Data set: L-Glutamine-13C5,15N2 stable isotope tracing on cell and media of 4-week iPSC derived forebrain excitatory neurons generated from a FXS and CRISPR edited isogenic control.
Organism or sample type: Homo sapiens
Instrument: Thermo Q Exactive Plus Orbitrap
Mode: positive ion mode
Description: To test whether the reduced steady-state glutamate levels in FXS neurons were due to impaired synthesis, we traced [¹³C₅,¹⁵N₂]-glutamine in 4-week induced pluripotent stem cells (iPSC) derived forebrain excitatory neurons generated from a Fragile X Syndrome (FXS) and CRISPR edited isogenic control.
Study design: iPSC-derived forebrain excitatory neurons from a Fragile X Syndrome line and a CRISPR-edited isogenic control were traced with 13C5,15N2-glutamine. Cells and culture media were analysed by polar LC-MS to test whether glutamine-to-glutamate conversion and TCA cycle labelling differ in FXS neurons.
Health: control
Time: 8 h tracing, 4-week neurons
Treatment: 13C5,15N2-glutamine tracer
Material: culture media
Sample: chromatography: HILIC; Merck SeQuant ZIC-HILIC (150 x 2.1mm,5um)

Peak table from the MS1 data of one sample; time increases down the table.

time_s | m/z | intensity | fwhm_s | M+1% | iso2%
274 | 243.097 | 6.5e4 | 23 | - | -
274 | 245.149 | 6.2e4 | 22 | - | -
274 | 200.237 | 5.7e4 | 22 | - | -
274 | 201.160 | 5.7e4 | 7 | - | -
276 | 167.154 | 6.9e4 | 25 | - | -
277 | 118.087 | 9.0e5 | 20 | - | -
277 | 221.149 | 5.3e5 | 32 | - | -
277 | 115.087 | 3.2e5 | 14 | - | -
277 | 146.118 | 2.3e5 | 29 | - | -
277 | 416.373 | 1.9e5 | 162 | - | -
277 | 309.127 | 6.5e4 | 25 | - | -
279 | 244.098 | 5.9e5 | 35 | - | -
279 | 112.112 | 1.3e5 | 10 | - | -
279 | 121.078 | 1.1e5 | 7 | - | -
279 | 234.185 | 7.8e4 | 45 | - | -
279 | 250.043 | 7.1e4 | 25 | - | -
279 | 105.074 | 5.7e4 | 16 | - | -
279 | 186.185 | 4.7e4 | 13 | - | -
280 | 258.170 | 3.4e5 | 12 | - | -
280 | 120.075 | 1.9e5 | 14 | - | -
280 | 389.997 | 1.2e5 | 23 | - | -
280 | 236.164 | 6.0e4 | 48 | - | -
280 | 163.112 | 6.0e4 | 113 | - | -
281 | 353.116 | 4.7e5 | 45 | - | -
281 | 284.331 | 1.2e5 | 160 | - | -
281 | 298.115 | 1.1e5 | 16 | - | -
281 | 152.107 | 8.5e4 | 107 | - | -
281 | 660.114 | 6.1e4 | 9 | - | -
281 | 436.342 | 5.7e4 | 42 | - | -
283 | 86.061 | 8.6e5 | 23 | - | -
283 | 387.271 | 2.9e5 | 14 | - | -
283 | 259.069 | 1.7e5 | 10 | - | -
283 | 166.074 | 1.7e5 | 13 | - | -
283 | 209.096 | 1.7e5 | 12 | - | -
283 | 168.138 | 1.2e5 | 157 | - | -
283 | 275.104 | 8.8e4 | 17 | - | -
283 | 170.097 | 7.3e4 | 23 | - | -
283 | 245.101 | 6.7e4 | 32 | - | -
283 | 286.958 | 5.7e4 | 26 | - | -
283 | 170.093 | 5.1e4 | 6 | - | -
284 | 250.051 | 5.7e5 | 74 | - | -
284 | 166.093 | 3.7e5 | 19 | - | -
284 | 182.081 | 2.4e5 | 13 | - | -
284 | 703.075 | 1.4e5 | 14 | - | -
284 | 82.066 | 1.0e5 | 85 | - | -
284 | 102.047 | 1.0e5 | 16 | - | -
284 | 119.073 | 1.0e5 | 12 | - | -
284 | 166.065 | 9.7e4 | 9 | - | -
284 | 365.207 | 9.6e4 | 76 | - | -
284 | 561.084 | 8.4e4 | 20 | - | -
284 | 189.123 | 6.6e4 | 16 | - | -
286 | 210.050 | 6.2e5 | 19 | - | -
286 | 120.076 | 4.2e5 | 12 | - | -
286 | 105.066 | 3.5e5 | 16 | - | -
286 | 190.108 | 2.6e5 | 57 | - | -
286 | 114.055 | 1.6e5 | 63 | - | -
286 | 215.139 | 1.5e5 | 23 | - | -
286 | 121.065 | 1.3e5 | 19 | - | -
286 | 226.024 | 9.9e4 | 16 | - | -
286 | 397.111 | 8.7e4 | 16 | - | -
286 | 188.068 | 8.4e4 | 10 | - | -
286 | 220.061 | 7.3e4 | 7 | - | -
286 | 146.060 | 6.9e4 | 14 | - | -
286 | 269.211 | 6.3e4 | 32 | - | -
287 | 190.086 | 8.9e5 | 13 | 13 | -
287 | 107.050 | 5.5e5 | 14 | - | -
287 | 241.155 | 3.9e5 | 40 | - | -
287 | 659.113 | 2.8e5 | 22 | - | -
287 | 371.086 | 2.5e5 | 26 | - | -
287 | 89.108 | 2.5e5 | 114 | - | -
287 | 260.072 | 2.4e5 | 32 | - | -
287 | 109.075 | 2.3e5 | 13 | - | -
287 | 415.050 | 1.8e5 | 22 | - | -
287 | 150.102 | 1.2e5 | 26 | - | -
287 | 261.121 | 1.1e5 | 17 | - | -
287 | 124.112 | 1.1e5 | 61 | - | -
287 | 339.264 | 9.7e4 | 26 | - | -
287 | 330.039 | 9.5e4 | 30 | - | -
287 | 408.037 | 9.2e4 | 20 | - | -
287 | 735.572 | 9.2e4 | 19 | - | -
287 | 93.070 | 9.1e4 | 12 | - | -
287 | 268.177 | 8.9e4 | 23 | - | -
287 | 159.149 | 7.9e4 | 52 | - | -
287 | 788.614 | 7.6e4 | 10 | - | -
287 | 104.109 | 7.0e4 | 13 | - | -
287 | 230.158 | 6.6e4 | 26 | - | -
287 | 326.182 | 6.0e4 | 12 | - | -
289 | 149.060 | 9.0e5 | 14 | 11 | -
289 | 131.049 | 6.7e5 | 14 | 9 | -
289 | 207.113 | 6.6e5 | 17 | - | -
289 | 167.084 | 4.9e5 | 12 | - | -
289 | 91.055 | 4.3e5 | 16 | - | -
289 | 374.024 | 4.1e5 | 23 | - | -
289 | 387.195 | 3.5e5 | 14 | 27 | -
289 | 148.076 | 1.9e5 | 13 | - | -
289 | 328.139 | 1.2e5 | 35 | - | -
289 | 198.124 | 1.2e5 | 39 | - | -
289 | 105.070 | 1.1e5 | 19 | - | -
289 | 108.081 | 1.1e5 | 25 | - | -
289 | 161.108 | 1.1e5 | 14 | - | -
289 | 208.064 | 9.9e4 | 16 | - | -
289 | 388.275 | 8.8e4 | 7 | - | -
289 | 168.113 | 8.6e4 | 149 | - | -
289 | 187.108 | 8.5e4 | 58 | - | -
289 | 732.552 | 7.6e4 | 33 | - | -
290 | 166.094 | 5.2e5 | 16 | - | -
290 | 541.148 | 2.5e5 | 23 | 27 | -
290 | 208.118 | 2.2e5 | 17 | - | -
290 | 284.197 | 1.8e5 | 50 | - | -
290 | 129.139 | 1.8e5 | 36 | - | -
290 | 192.102 | 1.7e5 | 14 | - | -
290 | 166.109 | 1.6e5 | 16 | - | -
290 | 302.125 | 1.5e5 | 9 | - | -
290 | 77.039 | 1.3e5 | 10 | - | -
290 | 125.098 | 1.2e5 | 14 | - | -
290 | 132.081 | 8.9e4 | 23 | - | -
290 | 215.094 | 8.1e4 | 6 | - | -
290 | 255.145 | 7.8e4 | 25 | - | -
290 | 211.054 | 6.8e4 | 10 | - | -
292 | 294.155 | 5.6e5 | 22 | 17 | -
292 | 223.119 | 5.1e5 | 52 | - | -
292 | 267.174 | 4.9e5 | 36 | - | -
292 | 229.155 | 4.7e5 | 32 | - | -
292 | 551.169 | 2.6e5 | 23 | 24 | -
292 | 276.144 | 2.6e5 | 22 | - | -
292 | 224.112 | 2.0e5 | 49 | - | -
292 | 166.098 | 1.5e5 | 22 | - | -
292 | 681.093 | 1.1e5 | 20 | - | -
292 | 388.342 | 1.1e5 | 30 | - | -
292 | 120.088 | 9.6e4 | 23 | - | -
292 | 163.133 | 9.2e4 | 39 | - | -
292 | 172.076 | 8.7e4 | 17 | - | -
292 | 175.002 | 8.7e4 | 7 | - | -
292 | 127.104 | 8.4e4 | 16 | - | -
292 | 284.961 | 7.8e4 | 10 | - | -
292 | 144.928 | 7.0e4 | 7 | - | -
292 | 242.158 | 5.3e4 | 12 | - | -
292 | 251.054 | 5.0e4 | 22 | - | -
292 | 132.077 | 4.6e4 | 13 | - | -
293 | 159.028 | 5.1e5 | 13 | - | -
293 | 428.275 | 2.0e5 | 58 | 31 | -
293 | 214.099 | 1.3e5 | 27 | - | -
293 | 316.137 | 9.5e4 | 14 | - | -
293 | 227.139 | 6.5e4 | 17 | - | -
293 | 113.060 | 4.6e4 | 13 | - | -
294 | 250.080 | 1.8e5 | 13 | - | -
294 | 140.038 | 1.1e5 | 24 | - | -
294 | 276.138 | 8.5e4 | 13 | - | -
294 | 179.126 | 5.6e4 | 22 | - | -
296 | 404.185 | 6.5e5 | 14 | 24 | -
296 | 182.104 | 1.9e5 | 16 | - | -
296 | 146.027 | 1.5e5 | 19 | - | -
296 | 455.188 | 1.2e5 | 9 | - | -
297 | 228.098 | 3.3e5 | 19 | - | -
297 | 101.108 | 1.3e5 | 71 | - | -
297 | 253.122 | 1.3e5 | 24 | - | -
297 | 100.022 | 8.5e4 | 19 | - | -
297 | 154.134 | 7.5e4 | 33 | - | -
297 | 263.092 | 7.4e4 | 10 | - | -
297 | 138.043 | 7.2e4 | 13 | - | -
297 | 266.054 | 5.0e4 | 10 | - | -
299 | 283.070 | 5.7e5 | 13 | - | -
299 | 278.065 | 3.0e5 | 20 | - | -
299 | 521.169 | 2.7e5 | 14 | - | -
299 | 472.176 | 2.2e5 | 13 | - | -
299 | 183.088 | 1.8e5 | 14 | - | -
299 | 482.197 | 1.5e5 | 16 | - | -
299 | 269.080 | 9.8e4 | 10 | - | -
299 | 201.124 | 6.9e4 | 16 | - | -
299 | 590.141 | 5.9e4 | 7 | - | -
299 | 303.118 | 5.4e4 | 6 | - | -
300 | 214.065 | 2.6e5 | 33 | - | -
300 | 220.069 | 1.3e5 | 10 | - | -
300 | 132.056 | 1.0e5 | 9 | - | -
300 | 151.087 | 8.3e4 | 153 | - | -
300 | 117.066 | 7.5e4 | 139 | - | -
302 | 466.197 | 4.8e5 | 17 | 25 | -
302 | 200.237 | 5.4e4 | 7 | - | -
302 | 167.118 | 4.5e4 | 9 | - | -
303 | 279.060 | 2.9e5 | 20 | - | -
303 | 146.165 | 2.4e5 | 32 | - | -
303 | 253.085 | 1.4e5 | 23 | - | -
303 | 144.138 | 1.4e5 | 60 | - | -
303 | 502.186 | 9.8e4 | 10 | - | -
303 | 181.108 | 6.1e4 | 29 | - | -
305 | 70.066 | 4.3e5 | 14 | - | -
305 | 759.267 | 3.8e5 | 11 | 33 | -
305 | 152.071 | 3.0e5 | 14 | - | -
305 | 84.081 | 2.8e5 | 39 | - | -
305 | 710.274 | 2.4e5 | 13 | - | -
305 | 130.123 | 1.4e5 | 10 | - | -
305 | 81.920 | 1.4e5 | 7 | - | -
305 | 162.112 | 9.0e4 | 13 | - | -
305 | 141.102 | 7.5e4 | 153 | - | -
306 | 169.097 | 4.5e5 | 13 | - | -
306 | 352.165 | 1.6e5 | 13 | - | -
306 | 84.064 | 8.7e4 | 10 | - | -
307 | 99.091 | 2.9e5 | 7 | - | -
307 | 117.074 | 2.5e5 | 45 | - | -
307 | 409.212 | 2.5e5 | 27 | - | -
307 | 720.295 | 2.2e5 | 11 | - | -
307 | 740.284 | 2.0e5 | 10 | - | -
307 | 328.210 | 1.5e5 | 16 | - | -
307 | 353.210 | 1.1e5 | 10 | - | -
309 | 132.097 | 3.1e5 | 7 | - | -
309 | 753.256 | 2.4e5 | 11 | - | -
309 | 216.232 | 2.3e5 | 73 | - | -
309 | 136.076 | 1.8e5 | 14 | - | -
309 | 94.066 | 1.8e5 | 13 | - | -
309 | 158.165 | 1.1e5 | 47 | - | -
309 | 217.155 | 8.5e4 | 13 | - | -
310 | 209.092 | 7.3e5 | 17 | 13 | -
310 | 192.066 | 3.4e5 | 17 | - | -
310 | 198.075 | 2.1e5 | 14 | - | -
310 | 198.106 | 1.5e5 | 7 | - | -
312 | 342.169 | 4.6e5 | 50 | - | -
312 | 117.139 | 3.9e5 | 9 | - | -
312 | 461.218 | 3.0e5 | 37 | - | -
312 | 194.118 | 2.9e5 | 148 | - | -
312 | 447.191 | 2.9e5 | 18 | - | -
312 | 131.163 | 2.2e5 | 180 | - | -
312 | 199.108 | 1.8e5 | 13 | - | -
312 | 127.123 | 1.5e5 | 10 | - | -
313 | 262.165 | 8.5e5 | 29 | - | -
313 | 194.085 | 3.2e5 | 77 | - | -
313 | 726.288 | 2.2e5 | 10 | 64 | -
313 | 239.176 | 2.1e5 | 7 | - | -
313 | 534.123 | 2.0e5 | 10 | - | -
313 | 213.123 | 1.8e5 | 17 | - | -
313 | 101.116 | 1.1e5 | 14 | - | -
314 | 97.076 | 6.2e5 | 109 | - | -
314 | 157.134 | 3.8e5 | 18 | - | -
314 | 221.092 | 3.4e5 | 20 | - | -
314 | 125.108 | 2.5e5 | 69 | - | -
314 | 210.196 | 2.5e5 | 11 | - | -
314 | 81.920 | 1.8e5 | 9 | - | -
314 | 338.211 | 1.7e5 | 14 | - | -
314 | 138.116 | 1.6e5 | 13 | - | -
314 | 372.319 | 1.6e5 | 14 | - | -
314 | 158.118 | 1.1e5 | 19 | - | -
316 | 85.029 | 3.2e5 | 10 | - | -
316 | 533.124 | 2.6e5 | 13 | - | -
316 | 228.232 | 1.9e5 | 21 | - | -
317 | 105.045 | 1.9e5 | 13 | - | -
317 | 91.030 | 1.8e5 | 18 | - | -
319 | 99.091 | 8.8e5 | 10 | - | -
319 | 76.076 | 6.0e5 | 27 | - | -
319 | 198.098 | 4.6e5 | 7 | - | -
319 | 200.184 | 2.0e5 | 20 | - | -
320 | 977.382 | 4.1e5 | 38 | - | -
320 | 195.080 | 1.9e5 | 14 | - | -
320 | 102.055 | 1.5e5 | 36 | - | -
322 | 168.077 | 5.1e5 | 8 | - | -
322 | 144.102 | 3.2e5 | 158 | - | -
322 | 79.478 | 2.9e5 | 13 | - | -
322 | 134.081 | 2.2e5 | 10 | - | -
323 | 95.061 | 7.6e5 | 34 | - | -
323 | 85.029 | 5.4e5 | 18 | - | -
323 | 481.206 | 3.8e5 | 25 | - | -
323 | 132.106 | 3.1e5 | 14 | - | -
323 | 167.093 | 2.2e5 | 17 | - | -
323 | 98.061 | 1.7e5 | 11 | - | -
324 | 204.113 | 4.5e5 | 24 | - | -
324 | 953.901 | 4.1e5 | 20 | - | -
324 | 239.059 | 3.9e5 | 27 | - | -
324 | 93.045 | 3.8e5 | 26 | - | -
324 | 174.128 | 2.5e5 | 6 | - | -
324 | 162.076 | 2.4e5 | 17 | - | -
326 | 326.174 | 3.9e5 | 21 | - | -
326 | 607.239 | 2.5e5 | 18 | - | -
327 | 79.478 | 3.0e5 | 11 | - | -
329 | 241.097 | 8.4e5 | 13 | - | -
329 | 152.037 | 8.2e5 | 27 | - | -
329 | 286.159 | 7.9e5 | 34 | - | -
329 | 173.129 | 6.8e5 | 41 | - | -
329 | 221.095 | 6.1e5 | 17 | - | -
329 | 242.098 | 4.2e5 | 24 | - | -
329 | 119.300 | 4.0e5 | 28 | - | -
329 | 116.107 | 1.9e5 | 38 | - | -
330 | 297.159 | 6.4e5 | 51 | - | -
330 | 174.149 | 6.3e5 | 17 | - | -
331 | 312.195 | 5.5e5 | 14 | - | -
331 | 377.217 | 3.6e5 | 24 | - | -
331 | 237.091 | 3.0e5 | 14 | - | -
333 | 477.176 | 8.5e5 | 28 | - | -
333 | 106.087 | 6.6e5 | 25 | - | -
333 | 256.132 | 3.9e5 | 20 | - | -
333 | 79.478 | 3.1e5 | 10 | - | -
333 | 134.106 | 2.9e5 | 33 | - | -
333 | 81.976 | 2.2e5 | 11 | - | -
334 | 409.212 | 2.9e5 | 16 | - | -
334 | 80.050 | 2.9e5 | 39 | - | -
334 | 132.097 | 2.5e5 | 14 | - | -
336 | 760.360 | 2.6e5 | 18 | - | -
337 | 87.027 | 2.3e5 | 14 | - | -
337 | 698.312 | 2.0e5 | 6 | - | -
339 | 70.066 | 4.2e5 | 13 | - | -
339 | 394.171 | 4.0e5 | 11 | - | -
339 | 115.087 | 3.4e5 | 27 | - | -
339 | 516.164 | 2.6e5 | 13 | - | -
339 | 157.134 | 2.0e5 | 16 | - | -
339 | 158.068 | 1.3e5 | 13 | - | -
340 | 239.082 | 7.8e5 | 4 | - | -
340 | 607.239 | 3.1e5 | 9 | - | -
340 | 151.055 | 3.0e5 | 20 | - | -
340 | 533.124 | 2.7e5 | 11 | - | -
340 | 535.120 | 1.6e5 | 6 | - | -
340 | 206.139 | 1.5e5 | 45 | - | -
341 | 976.387 | 5.5e5 | 11 | - | -
341 | 102.055 | 4.6e5 | 16 | - | -
341 | 354.169 | 3.2e5 | 48 | - | -
341 | 81.920 | 2.6e5 | 6 | - | -
341 | 488.189 | 2.6e5 | 13 | - | -
341 | 132.081 | 2.2e5 | 13 | - | -
341 | 159.092 | 2.1e5 | 14 | - | -
341 | 151.058 | 1.5e5 | 11 | - | -
341 | 202.108 | 1.5e5 | 39 | - | -
341 | 154.072 | 1.4e5 | 11 | - | -
343 | 118.065 | 3.4e5 | 22 | - | -
343 | 753.256 | 3.3e5 | 27 | - | -
343 | 109.064 | 3.1e5 | 14 | - | -
343 | 196.098 | 2.0e5 | 14 | - | -
343 | 121.040 | 1.1e5 | 19 | - | -
343 | 157.170 | 7.0e4 | 30 | - | -
344 | 248.149 | 8.2e5 | 21 | 10 | -
344 | 74.061 | 6.7e5 | 16 | - | -
344 | 759.268 | 6.0e5 | 7 | - | -
344 | 710.275 | 3.6e5 | 10 | 38 | -
344 | 144.081 | 1.9e5 | 13 | - | -
344 | 81.018 | 7.1e4 | 58 | - | -
344 | 154.123 | 6.1e4 | 32 | - | -
346 | 90.092 | 8.6e5 | 68 | - | -
346 | 127.087 | 6.9e5 | 97 | - | -
346 | 164.092 | 6.3e5 | 19 | - | -
346 | 720.295 | 3.3e5 | 10 | 32 | -
346 | 419.116 | 2.0e5 | 26 | - | -
346 | 109.102 | 1.7e5 | 52 | - | -
346 | 185.092 | 1.0e5 | 12 | - | -
346 | 89.055 | 6.4e4 | 9 | - | -
347 | 521.170 | 5.3e5 | 9 | - | -
347 | 472.176 | 3.7e5 | 12 | - | -
347 | 146.060 | 3.6e5 | 19 | - | -
347 | 482.196 | 3.3e5 | 10 | - | -
347 | 781.248 | 2.3e5 | 7 | - | -
347 | 543.151 | 1.7e5 | 10 | - | -
347 | 169.097 | 1.4e5 | 49 | - | -
347 | 198.124 | 1.4e5 | 95 | - | -
347 | 204.087 | 8.7e4 | 38 | - | -
347 | 114.128 | 8.3e4 | 43 | - | -
349 | 168.066 | 2.9e5 | 19 | - | -
349 | 200.237 | 5.2e4 | 9 | - | -
350 | 298.154 | 2.5e5 | 14 | - | -
350 | 299.044 | 2.4e5 | 14 | - | -
350 | 323.062 | 1.2e5 | 16 | - | -
350 | 261.076 | 1.1e5 | 7 | - | -
350 | 494.158 | 1.0e5 | 10 | - | -
350 | 100.040 | 9.1e4 | 46 | - | -
350 | 194.022 | 9.0e4 | 6 | - | -
350 | 504.175 | 8.3e4 | 7 | - | -
350 | 183.092 | 7.2e4 | 22 | - | -
350 | 189.087 | 6.5e4 | 12 | - | -
350 | 436.342 | 5.8e4 | 35 | - | -
350 | 560.470 | 5.4e4 | 12 | - | -
351 | 138.055 | 3.6e5 | 19 | - | -
351 | 133.100 | 2.6e5 | 10 | - | -
351 | 181.097 | 7.4e4 | 39 | - | -
351 | 301.093 | 6.4e4 | 17 | - | -
351 | 152.107 | 5.8e4 | 13 | - | -
351 | 115.042 | 5.7e4 | 9 | - | -
351 | 360.180 | 5.6e4 | 14 | - | -
351 | 159.100 | 5.3e4 | 12 | - | -
351 | 168.102 | 4.5e4 | 12 | - | -
353 | 117.103 | 1.7e5 | 107 | - | -
353 | 249.061 | 1.4e5 | 12 | - | -
353 | 159.149 | 9.7e4 | 43 | - | -
353 | 128.090 | 7.0e4 | 12 | - | -
353 | 258.109 | 6.7e4 | 13 | - | -
353 | 187.144 | 6.0e4 | 10 | - | -
353 | 153.077 | 5.4e4 | 9 | - | -
353 | 192.024 | 5.1e4 | 7 | - | -
353 | 208.170 | 4.9e4 | 12 | - | -
353 | 223.094 | 4.7e4 | 9 | - | -
354 | 156.150 | 5.2e4 | 30 | - | -
354 | 84.064 | 4.8e4 | 15 | - | -
356 | 112.051 | 6.3e5 | 20 | - | -
356 | 212.165 | 4.4e4 | 16 | - | -
357 | 266.074 | 3.6e5 | 16 | - | -
357 | 440.094 | 1.8e5 | 16 | - | -
357 | 244.093 | 1.7e5 | 19 | - | -
357 | 462.076 | 7.2e4 | 13 | - | -
357 | 215.158 | 6.0e4 | 16 | - | -
357 | 208.118 | 5.2e4 | 9 | - | -
359 | 146.165 | 5.5e5 | 23 | - | -
359 | 157.061 | 1.6e5 | 25 | - | -
359 | 251.070 | 8.9e4 | 23 | - | -
360 | 206.104 | 7.2e5 | 33 | 10 | -
360 | 134.118 | 2.7e5 | 29 | - | -
360 | 141.102 | 1.4e5 | 89 | - | -
360 | 108.069 | 8.6e4 | 64 | - | -
360 | 212.033 | 8.5e4 | 39 | - | -
